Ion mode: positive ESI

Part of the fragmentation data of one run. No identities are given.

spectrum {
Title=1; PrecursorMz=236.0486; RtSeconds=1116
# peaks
1. 106.991 12
2. 109.104 11
3. 118.986 12
4. 125.003 88
5. 130.979 12
6. 132.965 12
7. 146.972 19
8. 149.963 13
9. 151.960 11
10. 153.004 30
11. 153.980 13
12. 158.972 21
13. 158.986 15
14. 161.985 14
15. 162.967 13
16. 163.977 15
17. 176.985 100
18. 177.014 19
19. 194.064 12
20. 194.995 36
21. 194.999 38
22. 195.004 37
}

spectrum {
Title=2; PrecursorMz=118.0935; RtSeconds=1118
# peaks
1. 90.945 88
2. 105.044 100
3. 106.978 79
}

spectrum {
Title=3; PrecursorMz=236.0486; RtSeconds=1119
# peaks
1. 90.945 10
2. 100.975 13
3. 102.948 9
4. 106.991 13
5. 125.001 53
6. 125.017 12
7. 130.979 9
8. 132.995 18
9. 134.990 10
10. 147.024 10
11. 149.983 10
12. 158.970 10
13. 175.020 43
14. 176.985 100
15. 177.984 15
16. 190.010 11
17. 193.028 21
18. 193.968 11
19. 194.995 28
20. 195.994 13
21. 221.041 11
22. 226.897 10
}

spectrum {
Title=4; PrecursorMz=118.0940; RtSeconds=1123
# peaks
1. 102.055 81
2. 105.040 69
3. 106.939 42
4. 107.940 36
5. 114.044 100
}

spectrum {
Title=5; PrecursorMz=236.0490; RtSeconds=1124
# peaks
1. 90.953 24
2. 97.008 14
3. 97.074 14
4. 103.036 13
5. 104.971 12
6. 106.997 16
7. 125.002 79
8. 134.979 31
9. 135.074 13
10. 135.970 14
11. 148.032 13
12. 151.155 19
13. 152.997 22
14. 153.954 13
15. 163.018 15
16. 175.014 47
17. 176.985 100
18. 179.001 13
19. 187.029 16
20. 193.033 31
21. 193.990 20
22. 194.994 41
}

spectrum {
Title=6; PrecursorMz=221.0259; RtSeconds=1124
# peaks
1. 79.053 21
2. 89.038 21
3. 97.008 24
4. 102.976 23
5. 117.933 21
6. 118.946 22
7. 118.954 23
8. 125.959 42
9. 135.947 100
10. 136.951 93
11. 137.953 24
12. 139.031 37
13. 141.981 21
14. 153.957 32
15. 158.972 22
16. 160.049 27
17. 162.967 45
18. 164.985 24
19. 193.029 22
20. 194.990 20
21. 197.007 21
22. 213.988 20
}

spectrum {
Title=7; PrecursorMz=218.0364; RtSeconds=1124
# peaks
1. 90.949 11
2. 118.943 28
3. 118.978 15
4. 125.962 14
5. 130.983 15
6. 132.986 21
7. 132.999 17
8. 135.946 14
9. 135.959 10
10. 136.956 20
11. 136.973 13
12. 147.980 11
13. 148.990 44
14. 154.960 21
15. 158.981 29
16. 162.968 16
17. 172.005 9
18. 175.045 10
19. 176.985 100
20. 177.022 10
21. 191.030 10
22. 194.992 21
}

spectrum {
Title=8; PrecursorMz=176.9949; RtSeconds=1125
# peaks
1. 90.948 39
2. 107.072 15
3. 112.079 11
4. 114.992 19
5. 116.866 9
6. 122.056 22
7. 125.002 55
8. 125.860 18
9. 128.983 27
10. 136.948 24
11. 136.997 25
12. 137.044 100
13. 139.018 20
14. 148.986 24
15. 151.067 9
16. 153.977 27
17. 165.020 27
}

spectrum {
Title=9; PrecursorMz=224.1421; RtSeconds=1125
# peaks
1. 79.055 18
2. 91.054 44
3. 93.068 15
4. 93.085 8
5. 94.073 19
6. 103.057 18
7. 105.040 9
8. 119.049 12
9. 121.064 51
10. 122.069 25
11. 149.959 9
12. 154.977 10
13. 161.005 9
14. 163.968 8
15. 165.055 100
16. 165.067 18
17. 165.071 26
18. 166.170 9
19. 183.983 8
20. 187.960 10
21. 201.975 9
22. 206.080 11
}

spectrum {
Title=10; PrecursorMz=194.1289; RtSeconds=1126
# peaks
1. 79.053 25
2. 95.049 23
3. 107.016 24
4. 113.003 9
5. 118.152 9
6. 135.046 86
7. 135.111 7
8. 138.066 100
9. 138.079 69
10. 147.088 30
11. 150.967 11
12. 179.981 13
13. 182.992 29
14. 189.847 15
15. 190.982 9
16. 194.125 19
}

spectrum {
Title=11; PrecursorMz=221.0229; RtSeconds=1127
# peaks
1. 78.045 19
2. 102.949 36
3. 118.943 50
4. 121.065 52
5. 131.048 18
6. 134.972 16
7. 135.946 85
8. 136.952 100
9. 136.979 22
10. 144.959 16
11. 147.129 17
12. 148.995 17
13. 153.954 80
14. 155.955 16
15. 158.970 36
16. 159.967 31
17. 163.973 18
18. 165.081 21
19. 166.994 20
20. 176.988 34
21. 180.002 17
22. 180.983 17
}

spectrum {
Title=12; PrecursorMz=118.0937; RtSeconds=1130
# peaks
1. 76.963 27
2. 81.940 89
3. 88.929 68
4. 94.022 62
5. 99.043 70
6. 105.044 54
7. 105.123 27
8. 108.029 92
9. 111.139 16
10. 111.966 100
11. 111.990 38
}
